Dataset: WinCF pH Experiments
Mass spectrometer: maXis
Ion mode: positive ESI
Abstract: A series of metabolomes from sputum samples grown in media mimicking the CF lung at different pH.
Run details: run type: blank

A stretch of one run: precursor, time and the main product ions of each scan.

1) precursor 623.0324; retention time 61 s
52.0214 -- 2500 | 118.0841 -- 2613 | 125.9881 -- 1250 | 248.9853 -- 2613 | 269.9338 -- 1667 | 321.2365 -- 1099
326.0677 -- 1401 | 338.9784 -- 1250 | 353.9437 -- 1667 | 353.9773 -- 1250 | 370.9531 -- 1174 | 391.9817 -- 1818
392.2297 -- 1705 | 393.9796 -- 2348 | 399.1731 -- 1401 | 404.8924 -- 2008 | 415.9690 -- 3258 | 466.7594 -- 1629
475.9775 -- 1401 | 477.9948 -- 4924 | 478.9832 -- 985 | 499.2617 -- 1174 | 511.0111 -- 1856 | 521.7388 -- 2273
525.1406 -- 947 | 539.9991 -- 7235 | 540.1046 -- 1932 | 558.0074 -- 2008 | 558.9102 -- 1250 | 566.1044 -- 2122
594.1827 -- 1780 | 602.0190 -- 1439 | 620.5317 -- 2008 | 621.1409 -- 1288 | 623.0338 -- 10000

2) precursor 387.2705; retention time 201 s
141.9928 -- 1069 | 143.9965 -- 701 | 146.9984 -- 851 | 149.0249 -- 1085 | 156.0903 -- 835 | 157.0279 -- 868
171.0239 -- 1102 | 178.1211 -- 3354 | 183.1502 -- 601 | 197.0987 -- 518 | 199.7840 -- 785 | 200.9714 -- 618
205.1295 -- 10000 | 205.2490 -- 417 | 206.1314 -- 1953 | 206.1555 -- 601 | 208.0951 -- 551 | 217.0615 -- 768
220.8972 -- 668 | 223.1438 -- 935 | 256.9488 -- 1085 | 258.1001 -- 868 | 269.0625 -- 868 | 274.9140 -- 1069
276.1150 -- 701 | 276.1414 -- 985 | 278.0970 -- 501 | 281.0851 -- 935 | 283.9584 -- 985 | 304.9529 -- 401
306.0403 -- 701 | 307.0182 -- 985 | 313.1507 -- 734 | 317.1452 -- 785 | 318.9247 -- 918

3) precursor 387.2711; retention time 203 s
97.9850 -- 430 | 105.8845 -- 401 | 136.0775 -- 343 | 153.8585 -- 481 | 156.1376 -- 321 | 171.0942 -- 423
178.1196 -- 5132 | 179.1199 -- 554 | 196.1294 -- 488 | 197.1296 -- 343 | 198.8917 -- 270 | 205.1307 -- 10000
205.1865 -- 467 | 205.2463 -- 204 | 206.1332 -- 2842 | 206.1872 -- 277 | 207.1347 -- 692 | 208.0294 -- 335
220.9831 -- 328 | 223.1387 -- 685 | 230.0181 -- 357 | 256.9013 -- 328 | 258.1021 -- 313 | 259.1012 -- 262
260.9699 -- 277 | 272.9699 -- 481 | 276.1027 -- 328 | 280.1064 -- 321 | 285.1240 -- 408 | 287.1120 -- 328
287.2036 -- 313 | 299.1288 -- 321 | 305.0261 -- 255 | 319.9767 -- 321 | 331.1703 -- 335 | 331.2064 -- 233

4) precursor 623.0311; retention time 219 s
175.0296 -- 3872 | 229.9939 -- 2305 | 253.1048 -- 3432 | 261.1046 -- 1814 | 300.8845 -- 1912 | 304.9808 -- 2255
336.9758 -- 2452 | 337.1035 -- 2500 | 338.0970 -- 2403 | 353.9512 -- 1765 | 364.9667 -- 1667 | 379.1216 -- 1618
382.9240 -- 3089 | 388.9926 -- 2305 | 393.9688 -- 1962 | 415.9665 -- 3334 | 428.8144 -- 1814 | 438.1884 -- 2796
441.0432 -- 2060 | 455.9830 -- 2060 | 468.8102 -- 2255 | 469.0125 -- 1716 | 475.9949 -- 1814 | 476.9972 -- 1667
477.9788 -- 2255 | 479.0616 -- 2255 | 505.0568 -- 2452 | 513.8460 -- 1814 | 523.1655 -- 2108 | 540.0023 -- 4463
558.0695 -- 2206 | 563.0581 -- 3235 | 588.9371 -- 2354 | 596.1030 -- 1814 | 617.0556 -- 2403 | 623.0327 -- 10000

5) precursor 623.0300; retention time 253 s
123.0602 -- 3952 | 167.0672 -- 2874 | 175.0295 -- 3172 | 200.8925 -- 2634 | 209.0770 -- 3293 | 211.0331 -- 3172
237.0683 -- 3113 | 239.0434 -- 2753 | 287.9383 -- 3293 | 308.9055 -- 2513 | 313.0031 -- 2394 | 352.9122 -- 2874
354.8642 -- 3353 | 413.2708 -- 2993 | 416.7289 -- 4009 | 421.1964 -- 2993 | 430.1531 -- 3652 | 436.0313 -- 2813
455.9977 -- 4190 | 466.8839 -- 3412 | 467.0041 -- 3831 | 484.9442 -- 2813 | 486.0654 -- 2993 | 496.0069 -- 2634
510.2879 -- 2874 | 514.1744 -- 3353 | 520.9127 -- 4071 | 528.2243 -- 3952 | 540.0023 -- 10000 | 540.2847 -- 2394
541.0104 -- 4251 | 549.1783 -- 2753 | 558.0270 -- 4608 | 563.2308 -- 4432 | 621.3043 -- 2575 | 623.0362 -- 8802

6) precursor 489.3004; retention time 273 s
122.1074 -- 5660 | 129.0589 -- 6319 | 140.1420 -- 6038 | 175.0954 -- 3868 | 235.1229 -- 6605 | 238.9913 -- 7076
251.0820 -- 4433 | 256.9013 -- 5567 | 274.9176 -- 2735 | 282.8678 -- 3208 | 289.0189 -- 3868 | 298.0777 -- 3962
308.9721 -- 3489 | 310.1402 -- 4338 | 313.1757 -- 3303 | 326.0177 -- 3489 | 330.9967 -- 3962 | 332.9887 -- 6227
337.9583 -- 3962 | 339.9308 -- 4527 | 344.9481 -- 5189 | 348.1860 -- 3962 | 355.0368 -- 3019 | 366.9748 -- 3678
370.9533 -- 4811 | 374.9879 -- 4527 | 377.1505 -- 5660 | 403.0469 -- 4246 | 413.2654 -- 6605 | 424.0408 -- 3113
436.0317 -- 3868 | 470.2943 -- 4057 | 476.8976 -- 2924 | 489.2998 -- 10000

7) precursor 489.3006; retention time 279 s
119.0862 -- 1250 | 135.0800 -- 1813 | 136.0775 -- 1906 | 148.1213 -- 1562 | 159.1174 -- 1375 | 162.0468 -- 2062
193.0401 -- 1375 | 214.0791 -- 1438 | 242.1484 -- 1688 | 251.0284 -- 1281 | 252.9153 -- 1562 | 254.0324 -- 1156
256.9714 -- 1468 | 278.2001 -- 1156 | 289.0053 -- 1344 | 290.2502 -- 1937 | 299.9442 -- 1281 | 311.1667 -- 1937
311.9667 -- 1438 | 316.8129 -- 1219 | 326.8616 -- 1782 | 336.3378 -- 2343 | 351.1671 -- 1375 | 353.1665 -- 1156
368.1752 -- 1782 | 407.1396 -- 1187 | 412.2857 -- 1906 | 413.2672 -- 1906 | 414.2594 -- 2905 | 415.2657 -- 1407
428.3578 -- 2406 | 429.1028 -- 1531 | 452.2641 -- 1438 | 470.2762 -- 3595 | 487.2235 -- 2719 | 489.2994 -- 10000

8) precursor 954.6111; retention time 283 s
320.2114 -- 859 | 412.2860 -- 655 | 413.2872 -- 614 | 430.2900 -- 1010 | 432.2998 -- 859 | 434.9987 -- 573
445.2655 -- 587 | 450.3199 -- 750 | 466.3167 -- 764 | 467.3134 -- 1283 | 480.2938 -- 546 | 483.0334 -- 573
483.3524 -- 587 | 483.4660 -- 982 | 484.3473 -- 668 | 487.0917 -- 587 | 488.2943 -- 10000 | 489.1339 -- 641
489.3010 -- 2551 | 490.3006 -- 737 | 506.3103 -- 627 | 510.2702 -- 668 | 631.2585 -- 641 | 660.0875 -- 682
660.2918 -- 559 | 708.2466 -- 682 | 740.1855 -- 559 | 755.0339 -- 682 | 772.2321 -- 518 | 815.1525 -- 682
826.3197 -- 600 | 826.9141 -- 750 | 830.3530 -- 559 | 860.1021 -- 587 | 922.1426 -- 641 | 934.1390 -- 750

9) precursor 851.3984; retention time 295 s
104.1084 -- 862 | 162.0442 -- 844 | 177.1133 -- 808 | 181.0849 -- 790 | 184.0675 -- 862 | 196.0509 -- 934
204.0832 -- 898 | 215.0894 -- 575 | 223.0860 -- 718 | 299.1940 -- 682 | 333.1881 -- 826 | 338.7370 -- 790
351.1670 -- 1454 | 358.8522 -- 952 | 364.9099 -- 682 | 407.3642 -- 952 | 416.2059 -- 790 | 437.1923 -- 10000
438.1981 -- 2244 | 453.1479 -- 646 | 453.1860 -- 790 | 481.7499 -- 629 | 514.7657 -- 700 | 530.8273 -- 592
537.1063 -- 629 | 563.9595 -- 969 | 599.1695 -- 682 | 604.9639 -- 646 | 622.8465 -- 575 | 627.9716 -- 772
645.9866 -- 592 | 656.9351 -- 844 | 666.5996 -- 844 | 715.1243 -- 952 | 736.1243 -- 718 | 749.0757 -- 790

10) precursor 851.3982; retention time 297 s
184.0474 -- 2291 | 184.0663 -- 1180 | 194.1187 -- 1343 | 277.2098 -- 1111 | 284.9478 -- 1436 | 350.8693 -- 1111
379.2574 -- 926 | 416.2792 -- 1759 | 435.1731 -- 1157 | 437.1939 -- 10000 | 438.1430 -- 1019 | 438.1967 -- 4675
438.3011 -- 1713 | 438.8048 -- 1111 | 439.2060 -- 972 | 440.1633 -- 1042 | 441.0813 -- 1111 | 444.1173 -- 1019
468.8537 -- 1482 | 471.8239 -- 972 | 477.0455 -- 995 | 492.8693 -- 1343 | 496.0739 -- 1180 | 533.4230 -- 1088
542.1398 -- 1042 | 562.0827 -- 1111 | 598.7126 -- 833 | 604.7736 -- 1459 | 622.0336 -- 1019 | 641.1611 -- 810
644.0131 -- 995 | 646.1335 -- 1412 | 653.8365 -- 856 | 668.5928 -- 856 | 672.9276 -- 1042 | 828.7791 -- 995

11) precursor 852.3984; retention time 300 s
103.1289 -- 484 | 124.9992 -- 812 | 147.0054 -- 784 | 184.0717 -- 3105 | 207.1068 -- 570 | 217.0701 -- 499
231.0739 -- 555 | 235.1010 -- 912 | 279.1884 -- 741 | 316.9891 -- 940 | 359.1264 -- 555 | 361.1143 -- 670
363.0623 -- 641 | 385.1359 -- 656 | 410.0638 -- 684 | 435.2424 -- 741 | 437.1902 -- 10000 | 437.2518 -- 812
437.2809 -- 912 | 438.1945 -- 2693 | 439.1909 -- 584 | 440.8046 -- 656 | 453.1682 -- 840 | 475.0101 -- 684
540.0021 -- 598 | 564.0905 -- 541 | 568.2006 -- 598 | 595.0299 -- 555 | 610.8585 -- 726 | 612.8990 -- 712
629.9195 -- 670 | 678.1179 -- 584 | 754.2897 -- 641 | 757.0983 -- 684 | 807.9875 -- 641 | 823.4863 -- 627

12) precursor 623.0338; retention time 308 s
132.9927 -- 3133 | 135.0753 -- 4200 | 202.9745 -- 3665 | 210.1074 -- 3400 | 217.0676 -- 3334 | 233.0760 -- 3599
252.2739 -- 2934 | 264.2588 -- 5599 | 279.9800 -- 3533 | 289.9421 -- 2866 | 320.1936 -- 3001 | 331.1449 -- 3533
331.9520 -- 4333 | 333.1337 -- 4534 | 337.0891 -- 3467 | 371.2175 -- 3533 | 374.3300 -- 3199 | 381.2302 -- 4266
381.8436 -- 3067 | 393.9671 -- 2799 | 397.9074 -- 3199 | 437.1929 -- 3133 | 438.1927 -- 2799 | 459.9265 -- 3999
470.5464 -- 3199 | 471.2237 -- 5599 | 476.6502 -- 3001 | 477.9878 -- 3199 | 478.0790 -- 3400 | 493.1382 -- 3133
540.0078 -- 9868 | 557.9968 -- 3400 | 568.2729 -- 4068 | 617.8808 -- 3067 | 621.4151 -- 4468 | 623.0308 -- 10000

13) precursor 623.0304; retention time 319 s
134.9990 -- 2941 | 227.1719 -- 3209 | 238.8529 -- 2513 | 244.1257 -- 2835 | 264.2683 -- 2192 | 288.3095 -- 3316
292.2244 -- 2513 | 307.1786 -- 2032 | 316.9897 -- 2941 | 339.2822 -- 2299 | 392.9544 -- 3316 | 393.9717 -- 2032
394.3150 -- 2354 | 405.1324 -- 3209 | 408.9785 -- 2032 | 413.9783 -- 2513 | 437.1911 -- 4278 | 438.1884 -- 2192
440.8633 -- 2513 | 455.9871 -- 3155 | 475.9862 -- 2674 | 477.9820 -- 2460 | 478.0701 -- 2139 | 488.1582 -- 2674
489.1776 -- 5561 | 500.7196 -- 2567 | 503.1065 -- 2354 | 520.0104 -- 2994 | 521.1171 -- 2513 | 540.0059 -- 8130
541.0197 -- 2887 | 553.1404 -- 2139 | 558.0152 -- 2619 | 563.1902 -- 2728 | 599.2034 -- 3209 | 623.0320 -- 10000

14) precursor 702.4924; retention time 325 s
106.0830 -- 882 | 106.8624 -- 583 | 129.0521 -- 792 | 184.0729 -- 9087 | 185.0726 -- 718 | 222.8902 -- 882
235.1230 -- 956 | 274.0647 -- 732 | 277.0642 -- 643 | 288.2885 -- 10000 | 289.2905 -- 3259 | 290.2907 -- 688
345.1180 -- 568 | 371.0150 -- 837 | 374.0110 -- 553 | 402.9273 -- 583 | 416.9404 -- 852 | 425.7906 -- 986
437.1366 -- 718 | 437.1973 -- 1958 | 438.2065 -- 792 | 454.8381 -- 942 | 456.2933 -- 1016 | 456.9687 -- 852
469.9949 -- 598 | 476.0560 -- 568 | 479.0533 -- 882 | 487.9874 -- 867 | 489.2000 -- 777 | 493.2400 -- 748
503.3121 -- 897 | 521.1674 -- 583 | 543.1584 -- 807 | 589.1113 -- 882 | 605.0669 -- 613 | 644.0131 -- 792

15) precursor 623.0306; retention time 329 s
46.0086 -- 4180 | 119.0906 -- 5656 | 147.0610 -- 4508 | 161.0184 -- 3607 | 166.0308 -- 6475 | 209.1086 -- 4262
240.1571 -- 3607 | 261.8985 -- 4918 | 315.0178 -- 4426 | 329.6740 -- 3689 | 330.9456 -- 4180 | 331.0288 -- 4836
344.0696 -- 4426 | 366.0876 -- 4836 | 373.1115 -- 3525 | 375.9851 -- 5246 | 415.9744 -- 3689 | 423.1321 -- 3770
437.1882 -- 9344 | 438.1970 -- 3770 | 441.1140 -- 4016 | 450.9415 -- 3525 | 473.2145 -- 4098 | 475.8125 -- 4180
477.9699 -- 5000 | 481.8149 -- 3934 | 489.1554 -- 8525 | 504.8477 -- 3689 | 511.1278 -- 3607 | 540.0002 -- 7951
553.8743 -- 3852 | 556.6801 -- 4098 | 558.0113 -- 5902 | 560.3254 -- 4590 | 588.4449 -- 3689 | 623.0338 -- 10000

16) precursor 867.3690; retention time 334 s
163.1847 -- 453 | 175.0400 -- 701 | 239.1447 -- 598 | 244.2721 -- 701 | 317.1027 -- 443 | 343.1779 -- 464
367.8506 -- 453 | 389.3100 -- 546 | 399.8960 -- 433 | 401.4597 -- 557 | 415.2226 -- 495 | 437.1752 -- 453
437.2079 -- 505 | 438.2038 -- 546 | 439.2039 -- 876 | 451.2623 -- 443 | 452.2720 -- 598 | 452.3312 -- 453
452.3693 -- 660 | 453.1670 -- 10000 | 454.0281 -- 577 | 454.1702 -- 4485 | 454.2253 -- 649 | 454.2738 -- 464
455.1726 -- 1814 | 455.3463 -- 474 | 457.2024 -- 515 | 459.2868 -- 495 | 474.8417 -- 474 | 492.1450 -- 474
509.1254 -- 536 | 538.0552 -- 464 | 605.5501 -- 536 | 630.8285 -- 495 | 641.0846 -- 505 | 700.0319 -- 515

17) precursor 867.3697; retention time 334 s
165.0565 -- 372 | 206.0443 -- 468 | 275.9929 -- 394 | 280.8386 -- 372 | 306.1795 -- 409 | 336.9356 -- 342
337.1035 -- 349 | 343.1264 -- 416 | 351.8861 -- 506 | 371.1559 -- 312 | 382.0493 -- 387 | 383.0484 -- 320
389.9771 -- 387 | 398.7442 -- 424 | 406.0411 -- 372 | 430.4706 -- 573 | 437.1909 -- 327 | 438.1956 -- 290
439.1985 -- 349 | 451.2118 -- 372 | 453.1651 -- 10000 | 453.2445 -- 327 | 453.2873 -- 476 | 454.1707 -- 3533
455.1089 -- 327 | 455.1693 -- 1279 | 456.1720 -- 1241 | 458.3545 -- 290 | 472.2379 -- 334 | 488.1010 -- 431
489.1248 -- 320 | 527.1147 -- 290 | 551.0432 -- 372 | 574.1159 -- 334 | 597.0108 -- 342 | 665.3322 -- 416

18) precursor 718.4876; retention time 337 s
184.0748 -- 226 | 304.2832 -- 10000 | 305.2859 -- 1787 | 305.3299 -- 449 | 306.2866 -- 381 | 307.2240 -- 200
437.1911 -- 1118 | 438.1966 -- 514 | 439.1997 -- 313 | 453.1606 -- 277 | 578.5220 -- 257

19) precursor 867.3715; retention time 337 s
147.0009 -- 310 | 237.0622 -- 245 | 245.0708 -- 280 | 295.2360 -- 245 | 301.2571 -- 255 | 332.9051 -- 330
364.3064 -- 275 | 391.0654 -- 230 | 397.4435 -- 220 | 415.2129 -- 220 | 419.3220 -- 200 | 424.8187 -- 280
437.1890 -- 225 | 438.2023 -- 615 | 443.6562 -- 255 | 452.2724 -- 440 | 453.1183 -- 330 | 453.1664 -- 10000
453.2559 -- 435 | 454.1717 -- 1245 | 455.1664 -- 1020 | 455.2788 -- 320 | 456.9557 -- 295 | 459.2978 -- 225
466.9055 -- 240 | 508.0768 -- 210 | 605.5453 -- 210 | 606.9602 -- 250 | 649.1429 -- 205 | 723.2750 -- 200
737.0899 -- 200

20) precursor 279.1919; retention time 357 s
105.0741 -- 2842 | 107.0845 -- 1320 | 109.0661 -- 1298 | 110.9780 -- 1387 | 111.0408 -- 1119 | 116.9853 -- 1387
119.0539 -- 1700 | 121.0268 -- 1343 | 121.0642 -- 1230 | 122.0702 -- 895 | 131.0014 -- 537 | 135.0779 -- 1298
149.0232 -- 10000 | 149.0508 -- 2573 | 149.1368 -- 1410 | 150.0241 -- 1477 | 151.1950 -- 962 | 161.0944 -- 1298
162.9668 -- 783 | 167.1035 -- 872 | 176.9442 -- 1096 | 179.0898 -- 1006 | 201.0394 -- 1208 | 207.0559 -- 1812
213.0451 -- 962 | 219.0491 -- 872 | 224.1328 -- 1096 | 235.1353 -- 783 | 236.1727 -- 693 | 247.0667 -- 1052
251.1231 -- 895

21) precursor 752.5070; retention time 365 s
109.1003 -- 1061 | 110.9342 -- 1234 | 129.0536 -- 2554 | 164.9166 -- 1147 | 167.0832 -- 887 | 175.1038 -- 909
221.1374 -- 1169 | 279.2628 -- 931 | 292.1132 -- 1061 | 293.2013 -- 1061 | 301.1338 -- 1255 | 309.3189 -- 1082
313.2609 -- 1450 | 316.3150 -- 1125 | 334.9839 -- 844 | 335.2131 -- 866 | 335.2459 -- 995 | 336.2548 -- 887
337.0170 -- 1559 | 338.3020 -- 1061 | 341.2780 -- 952 | 361.2823 -- 1039 | 371.1649 -- 974 | 375.2430 -- 931
402.1027 -- 952 | 437.1938 -- 10000 | 438.1928 -- 1862 | 489.0737 -- 1017 | 543.9103 -- 1061 | 553.1047 -- 1277
570.0433 -- 866 | 582.7614 -- 974 | 612.1494 -- 909 | 632.6345 -- 1190 | 648.9777 -- 995 | 736.0833 -- 931

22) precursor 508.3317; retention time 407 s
118.0972 -- 1340 | 127.0346 -- 1582 | 133.0888 -- 1180 | 151.0948 -- 1394 | 164.9290 -- 1716 | 177.1135 -- 1796
181.0850 -- 1447 | 200.2341 -- 1689 | 212.0916 -- 1287 | 224.9218 -- 1421 | 234.0574 -- 1287 | 239.1390 -- 1475
243.1238 -- 1742 | 251.1262 -- 1475 | 262.9841 -- 1260 | 270.2805 -- 1555 | 311.1248 -- 1609 | 316.9263 -- 1421
319.1667 -- 1180 | 329.1010 -- 1367 | 339.0300 -- 1394 | 339.2167 -- 1447 | 343.9264 -- 1260 | 371.0301 -- 1689
380.1600 -- 1180 | 383.0062 -- 1233 | 392.9352 -- 1582 | 394.9947 -- 1206 | 403.1988 -- 1501 | 405.4931 -- 1180
419.2532 -- 1555 | 425.3683 -- 1528 | 475.3495 -- 1421 | 487.6758 -- 1314 | 504.3429 -- 1609 | 508.3304 -- 10000

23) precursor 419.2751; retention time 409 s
87.0536 -- 575 | 104.1064 -- 785 | 131.1037 -- 493 | 153.0557 -- 410 | 154.0755 -- 465 | 155.0697 -- 520
164.9264 -- 575 | 167.1162 -- 593 | 184.0770 -- 438 | 192.9545 -- 611 | 199.0946 -- 593 | 218.0821 -- 456
228.9942 -- 465 | 249.1894 -- 547 | 256.2613 -- 484 | 264.2653 -- 456 | 265.2679 -- 493 | 293.1291 -- 1031
304.2732 -- 475 | 309.1364 -- 484 | 319.1914 -- 465 | 320.6883 -- 629 | 321.2438 -- 493 | 327.2211 -- 475
333.1670 -- 657 | 334.1646 -- 456 | 337.1804 -- 602 | 340.2827 -- 566 | 342.2399 -- 420 | 346.3006 -- 456
357.2350 -- 420 | 364.6594 -- 420 | 370.0312 -- 484 | 377.1389 -- 410 | 417.1504 -- 794 | 419.2747 -- 10000

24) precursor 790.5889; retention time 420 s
89.0624 -- 911 | 119.0842 -- 1032 | 133.0846 -- 4111 | 135.1031 -- 895 | 153.0213 -- 1138 | 155.1160 -- 1183
164.9213 -- 895 | 177.1137 -- 1836 | 179.1242 -- 774 | 182.9971 -- 789 | 184.0722 -- 10000 | 185.0748 -- 1381
221.1351 -- 834 | 223.1544 -- 774 | 267.2530 -- 956 | 283.1733 -- 820 | 287.1633 -- 865 | 309.1993 -- 2140
310.1838 -- 941 | 334.3103 -- 1002 | 340.2974 -- 774 | 398.2614 -- 865 | 497.1191 -- 895 | 542.5145 -- 804
547.3298 -- 1108 | 563.1292 -- 880 | 591.3506 -- 2639 | 591.4535 -- 804 | 592.3604 -- 1047 | 604.5416 -- 1047
605.5527 -- 1017 | 606.5464 -- 1881 | 607.5568 -- 759 | 725.5544 -- 895 | 780.5681 -- 774 | 788.6398 -- 880

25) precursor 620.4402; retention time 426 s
127.0345 -- 1655 | 133.0822 -- 1724 | 135.0915 -- 2482 | 144.0683 -- 1792 | 175.0271 -- 1965 | 184.0733 -- 1655
200.9096 -- 1724 | 223.1485 -- 2378 | 224.0104 -- 1758 | 252.8868 -- 1448 | 259.1652 -- 1448 | 270.3069 -- 2033
273.1046 -- 2275 | 291.2264 -- 1862 | 294.9391 -- 1690 | 315.1946 -- 1448 | 322.2646 -- 1965 | 323.3207 -- 1483
325.2501 -- 1551 | 326.9767 -- 1551 | 327.2895 -- 1517 | 335.2232 -- 2207 | 343.2225 -- 2448 | 345.1955 -- 1551
349.2291 -- 1483 | 351.2938 -- 2069 | 355.3140 -- 2241 | 362.9117 -- 1690 | 373.2693 -- 1862 | 411.1161 -- 1758
423.0550 -- 1586 | 486.3815 -- 1620 | 540.0032 -- 2827 | 574.3117 -- 1999 | 597.9734 -- 2620 | 620.4410 -- 10000

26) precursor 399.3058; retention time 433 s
93.0720 -- 1083 | 95.0867 -- 989 | 109.0617 -- 911 | 121.0967 -- 1428 | 135.0913 -- 1068 | 136.9296 -- 958
145.0957 -- 801 | 147.1116 -- 895 | 148.0533 -- 895 | 149.0175 -- 801 | 153.0506 -- 1036 | 166.9361 -- 942
171.1356 -- 848 | 179.1133 -- 879 | 179.1452 -- 911 | 184.0737 -- 1208 | 198.9671 -- 816 | 216.0990 -- 706
244.8963 -- 785 | 251.0752 -- 754 | 283.0847 -- 738 | 293.2545 -- 974 | 296.2953 -- 722 | 298.3072 -- 848
302.2581 -- 722 | 311.1136 -- 785 | 311.2995 -- 738 | 332.7125 -- 864 | 333.2094 -- 942 | 337.1969 -- 1130
339.1281 -- 738 | 341.2068 -- 706 | 343.2292 -- 801 | 350.9654 -- 706 | 355.2252 -- 785 | 399.3060 -- 10000

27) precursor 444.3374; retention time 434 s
125.0975 -- 1374 | 156.9685 -- 1164 | 175.0299 -- 1612 | 181.0520 -- 1523 | 218.9227 -- 1224 | 223.0923 -- 1284
228.1230 -- 1164 | 231.0778 -- 1075 | 240.1330 -- 1701 | 252.9503 -- 1314 | 256.9685 -- 1105 | 257.8296 -- 1164
259.2871 -- 1672 | 261.1180 -- 1254 | 264.2688 -- 1045 | 268.0598 -- 1612 | 277.0644 -- 985 | 288.1477 -- 1731
297.2790 -- 3313 | 310.1546 -- 1045 | 311.2933 -- 985 | 313.2077 -- 1194 | 313.3766 -- 1194 | 313.7109 -- 2001
317.1990 -- 2239 | 333.2652 -- 1344 | 333.3882 -- 1791 | 338.2036 -- 1433 | 339.2206 -- 1314 | 353.1595 -- 1344
356.2630 -- 1882 | 397.6582 -- 985 | 440.4014 -- 1075 | 442.3015 -- 1105 | 442.4520 -- 1612 | 444.3366 -- 10000

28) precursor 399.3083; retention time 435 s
60.0386 -- 1218 | 95.0869 -- 505 | 109.1056 -- 981 | 111.0827 -- 669 | 121.1036 -- 1115 | 135.0062 -- 1307
137.0928 -- 714 | 151.0949 -- 609 | 160.9733 -- 654 | 163.1114 -- 936 | 165.0338 -- 698 | 166.0619 -- 594
170.9592 -- 862 | 172.1360 -- 906 | 180.9531 -- 684 | 185.2116 -- 698 | 195.1727 -- 921 | 198.9676 -- 461
200.0148 -- 624 | 238.0337 -- 1025 | 238.1625 -- 639 | 244.1260 -- 995 | 258.9638 -- 639 | 264.2608 -- 876
264.2881 -- 966 | 269.0565 -- 743 | 289.2118 -- 594 | 332.2313 -- 565 | 336.8413 -- 1010 | 339.2205 -- 728
346.3416 -- 847 | 357.2415 -- 936 | 360.2133 -- 609 | 392.1870 -- 505 | 395.1884 -- 505 | 399.3062 -- 10000

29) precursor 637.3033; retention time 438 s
133.0872 -- 842 | 147.1092 -- 767 | 158.0908 -- 977 | 217.1230 -- 827 | 227.0400 -- 887 | 250.1848 -- 963
270.3146 -- 3894 | 271.3195 -- 2301 | 283.8479 -- 812 | 285.1622 -- 797 | 293.1084 -- 917 | 308.1826 -- 767
313.2703 -- 827 | 321.1508 -- 797 | 322.2668 -- 857 | 326.2829 -- 797 | 333.2422 -- 767 | 336.2214 -- 827
337.0186 -- 1293 | 338.0237 -- 797 | 353.3268 -- 797 | 361.2508 -- 1008 | 370.1953 -- 782 | 373.8413 -- 767
393.0858 -- 2451 | 402.8350 -- 857 | 412.0967 -- 767 | 414.9250 -- 887 | 422.2167 -- 812 | 525.1734 -- 1849
526.1788 -- 1143 | 581.2411 -- 10000 | 581.3307 -- 1248 | 582.2469 -- 3684 | 583.2466 -- 887 | 637.2991 -- 2346

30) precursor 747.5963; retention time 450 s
61.9525 -- 394 | 114.0901 -- 357 | 116.0817 -- 351 | 120.9700 -- 418 | 149.1365 -- 424 | 164.0102 -- 381
165.1739 -- 320 | 166.0129 -- 314 | 179.1294 -- 320 | 184.0731 -- 10000 | 185.0776 -- 609 | 204.0888 -- 345
217.0967 -- 357 | 234.1453 -- 320 | 246.2327 -- 375 | 264.2699 -- 326 | 269.2745 -- 338 | 308.3014 -- 412
309.1831 -- 597 | 347.1405 -- 338 | 361.2717 -- 738 | 387.2875 -- 806 | 391.2736 -- 338 | 405.2043 -- 351
405.9649 -- 351 | 421.2493 -- 357 | 422.2290 -- 412 | 423.1526 -- 381 | 579.5295 -- 474 | 586.5612 -- 394
603.5384 -- 1458 | 604.5346 -- 1359 | 605.5466 -- 2817 | 606.5540 -- 1409 | 677.3167 -- 351 | 747.5904 -- 345

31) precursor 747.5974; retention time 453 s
156.8112 -- 392 | 160.1040 -- 392 | 161.1394 -- 668 | 167.0491 -- 421 | 184.0065 -- 378 | 184.0721 -- 10000
185.0742 -- 428 | 193.2027 -- 552 | 203.1809 -- 363 | 204.0915 -- 632 | 205.0808 -- 399 | 218.0699 -- 407
221.1807 -- 479 | 225.2135 -- 428 | 237.9809 -- 443 | 240.1292 -- 414 | 247.2473 -- 428 | 264.2634 -- 501
266.2752 -- 356 | 306.2800 -- 370 | 313.3369 -- 508 | 330.2804 -- 407 | 339.2902 -- 472 | 340.7993 -- 523
341.2948 -- 523 | 374.2985 -- 421 | 387.1634 -- 559 | 387.2377 -- 385 | 387.2827 -- 1038 | 603.5312 -- 1489
604.5265 -- 486 | 605.5452 -- 1896 | 605.6426 -- 378 | 606.5690 -- 893 | 745.4773 -- 385 | 747.5936 -- 436

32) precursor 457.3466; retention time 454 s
93.0759 -- 848 | 129.9908 -- 917 | 136.0659 -- 1149 | 137.0112 -- 780 | 143.0869 -- 944 | 148.0898 -- 533
153.0532 -- 602 | 165.1153 -- 711 | 169.9858 -- 753 | 174.1480 -- 1477 | 176.9890 -- 602 | 193.0207 -- 1135
203.1075 -- 657 | 237.0317 -- 520 | 263.1418 -- 493 | 264.2587 -- 862 | 288.0902 -- 944 | 325.3047 -- 1942
326.3195 -- 670 | 333.2752 -- 561 | 334.2739 -- 506 | 339.9784 -- 465 | 341.2367 -- 834 | 346.2081 -- 479
349.2773 -- 684 | 352.1660 -- 575 | 354.3478 -- 424 | 359.1874 -- 753 | 359.3532 -- 575 | 375.2843 -- 944
387.2031 -- 848 | 392.2023 -- 533 | 438.2343 -- 547 | 440.4008 -- 547 | 454.4945 -- 533 | 457.3504 -- 10000

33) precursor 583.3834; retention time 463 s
109.1013 -- 673 | 121.1035 -- 772 | 163.1115 -- 648 | 164.9289 -- 685 | 186.1893 -- 934 | 187.0501 -- 772
194.1464 -- 760 | 211.0969 -- 760 | 216.2280 -- 735 | 219.1721 -- 10000 | 219.2314 -- 747 | 220.1741 -- 822
220.2109 -- 1158 | 221.1811 -- 722 | 224.8799 -- 710 | 238.1501 -- 673 | 249.9085 -- 897 | 251.1796 -- 735
258.2827 -- 735 | 261.0695 -- 623 | 265.1514 -- 897 | 270.2934 -- 623 | 271.1961 -- 847 | 282.3131 -- 722
287.3115 -- 735 | 297.1861 -- 698 | 301.1479 -- 947 | 320.1510 -- 1058 | 321.2545 -- 698 | 322.2207 -- 934
329.2378 -- 623 | 372.7741 -- 698 | 375.1805 -- 909 | 461.3045 -- 959 | 515.3479 -- 872 | 580.4598 -- 772

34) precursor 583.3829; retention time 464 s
107.0803 -- 1025 | 109.0993 -- 1203 | 133.0844 -- 1144 | 162.9869 -- 986 | 197.1463 -- 1144 | 199.1077 -- 986
219.0901 -- 1046 | 219.1735 -- 10000 | 219.2137 -- 1144 | 221.1811 -- 1203 | 238.1593 -- 1420 | 241.0886 -- 1164
251.2332 -- 1105 | 259.0916 -- 1203 | 263.0871 -- 1085 | 264.2639 -- 1065 | 270.3097 -- 986 | 272.1200 -- 966
287.2306 -- 1144 | 293.2006 -- 1105 | 299.0978 -- 1164 | 301.1848 -- 1046 | 304.0860 -- 1105 | 306.0893 -- 1144
307.2202 -- 1025 | 307.7295 -- 1085 | 311.2474 -- 1025 | 320.9873 -- 1025 | 321.1405 -- 1164 | 322.2350 -- 1025
329.2090 -- 1164 | 374.0647 -- 1203 | 393.2975 -- 1203 | 525.2457 -- 1046 | 536.5676 -- 1144 | 581.4601 -- 986

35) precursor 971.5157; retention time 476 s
184.0771 -- 586 | 199.8911 -- 441 | 204.0834 -- 424 | 207.1246 -- 441 | 220.1537 -- 433 | 235.1292 -- 492
259.7897 -- 424 | 273.0523 -- 535 | 275.9999 -- 577 | 313.2814 -- 492 | 324.0970 -- 526 | 331.2212 -- 611
332.3255 -- 560 | 333.2329 -- 756 | 333.2706 -- 1146 | 334.2851 -- 458 | 335.1303 -- 713 | 335.1725 -- 441
335.2174 -- 10000 | 335.2884 -- 773 | 336.2246 -- 1969 | 337.1077 -- 535 | 339.2497 -- 501 | 353.2435 -- 441
357.1714 -- 526 | 365.1343 -- 509 | 546.3366 -- 450 | 551.5060 -- 450 | 560.3735 -- 450 | 637.3021 -- 620
638.3016 -- 1086 | 659.2831 -- 3269 | 660.2946 -- 2072 | 661.3108 -- 569 | 677.2876 -- 594 | 700.4344 -- 509

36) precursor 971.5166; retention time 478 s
64.9928 -- 829 | 126.0574 -- 842 | 166.0950 -- 645 | 168.0657 -- 750 | 184.0716 -- 1316 | 204.0918 -- 763
256.8249 -- 1027 | 289.3569 -- 684 | 330.2485 -- 1407 | 331.1413 -- 1118 | 331.1884 -- 789 | 332.9451 -- 947
333.2767 -- 1921 | 335.1127 -- 842 | 335.2195 -- 10000 | 335.3069 -- 1644 | 336.2218 -- 2263 | 337.1045 -- 737
337.2257 -- 869 | 339.0189 -- 645 | 376.2477 -- 645 | 400.3100 -- 987 | 579.5540 -- 671 | 637.3043 -- 895
638.2975 -- 1382 | 639.3047 -- 645 | 656.4769 -- 710 | 659.2937 -- 1869 | 660.2813 -- 1184 | 661.2748 -- 1237
744.7354 -- 895 | 750.9105 -- 658 | 780.5362 -- 1302 | 830.5766 -- 750 | 850.7596 -- 658 | 968.5204 -- 855

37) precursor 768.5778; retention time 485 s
120.9645 -- 1304 | 131.1176 -- 512 | 139.0361 -- 531 | 146.0036 -- 707 | 146.9810 -- 1052 | 163.0531 -- 605
164.0052 -- 2012 | 177.1109 -- 503 | 178.1176 -- 605 | 184.0726 -- 10000 | 185.0747 -- 1015 | 203.1787 -- 493
205.0929 -- 633 | 206.1475 -- 549 | 230.1511 -- 624 | 266.1658 -- 466 | 321.2478 -- 493 | 341.3022 -- 782
342.3132 -- 549 | 366.1494 -- 633 | 499.2583 -- 624 | 513.2704 -- 512 | 552.3376 -- 475 | 575.5072 -- 456
576.5154 -- 466 | 627.5312 -- 1332 | 627.5864 -- 475 | 629.5499 -- 456 | 630.5247 -- 503 | 683.4521 -- 466
684.3462 -- 466 | 748.5657 -- 484 | 758.5732 -- 531 | 766.5235 -- 456 | 766.5785 -- 456 | 766.7250 -- 484

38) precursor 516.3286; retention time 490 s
110.0751 -- 1022 | 127.0860 -- 847 | 130.0895 -- 862 | 132.9881 -- 878 | 137.8478 -- 1022 | 164.9161 -- 862
165.0183 -- 911 | 173.1361 -- 1022 | 184.0715 -- 958 | 190.1209 -- 911 | 193.0870 -- 975 | 202.1198 -- 2173
203.1359 -- 1071 | 220.1295 -- 1342 | 225.1274 -- 958 | 248.1241 -- 2108 | 249.1279 -- 2236 | 250.1379 -- 862
266.1392 -- 4458 | 267.1424 -- 1342 | 279.1601 -- 991 | 301.1360 -- 975 | 301.2054 -- 895 | 309.1153 -- 1086
314.1754 -- 927 | 317.1833 -- 975 | 344.1848 -- 2939 | 345.2545 -- 911 | 368.0912 -- 1166 | 400.2553 -- 1022
404.2021 -- 2891 | 427.2600 -- 862 | 456.3156 -- 1774 | 457.4020 -- 1086 | 514.2969 -- 862 | 516.3270 -- 10000

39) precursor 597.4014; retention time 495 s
101.0585 -- 1192 | 164.9291 -- 1722 | 172.0682 -- 1458 | 184.0690 -- 994 | 201.0704 -- 1126 | 207.1704 -- 1214
213.2193 -- 994 | 219.0285 -- 1633 | 219.1739 -- 10000 | 220.1753 -- 1744 | 220.2167 -- 1479 | 226.2501 -- 1236
228.1421 -- 1038 | 254.8189 -- 1236 | 256.2615 -- 1170 | 257.2617 -- 1192 | 258.1264 -- 1214 | 270.2773 -- 1060
275.1552 -- 1104 | 286.3056 -- 1038 | 291.2334 -- 1236 | 292.1517 -- 1126 | 293.2314 -- 1281 | 300.3094 -- 1060
301.1487 -- 994 | 301.2094 -- 1214 | 325.1893 -- 994 | 325.3076 -- 1281 | 327.2034 -- 1214 | 330.1259 -- 1192
355.4229 -- 994 | 367.2379 -- 1148 | 497.3721 -- 994 | 537.5814 -- 1016 | 554.2590 -- 994 | 595.3082 -- 1082

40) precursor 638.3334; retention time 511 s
145.0623 -- 1425 | 159.0771 -- 1586 | 161.0613 -- 1666 | 183.1313 -- 1990 | 184.1334 -- 1586 | 185.0489 -- 1720
189.1244 -- 1990 | 205.1379 -- 1693 | 215.1412 -- 2607 | 216.1331 -- 1425 | 219.1310 -- 2285 | 223.0526 -- 1720
241.1932 -- 1586 | 243.1699 -- 1425 | 248.0952 -- 1532 | 255.1866 -- 1801 | 256.1337 -- 2527 | 262.8708 -- 1478
269.1007 -- 1425 | 271.2061 -- 3198 | 272.2072 -- 2822 | 277.1417 -- 1666 | 280.1141 -- 1909 | 280.2758 -- 1586
320.1515 -- 4731 | 327.2998 -- 1505 | 335.1735 -- 7583 | 363.2748 -- 1451 | 509.1835 -- 10000 | 510.1838 -- 3547
518.1351 -- 1586 | 537.5803 -- 1990 | 565.2480 -- 3845 | 621.3069 -- 2151 | 622.3053 -- 2607 | 635.3674 -- 1854
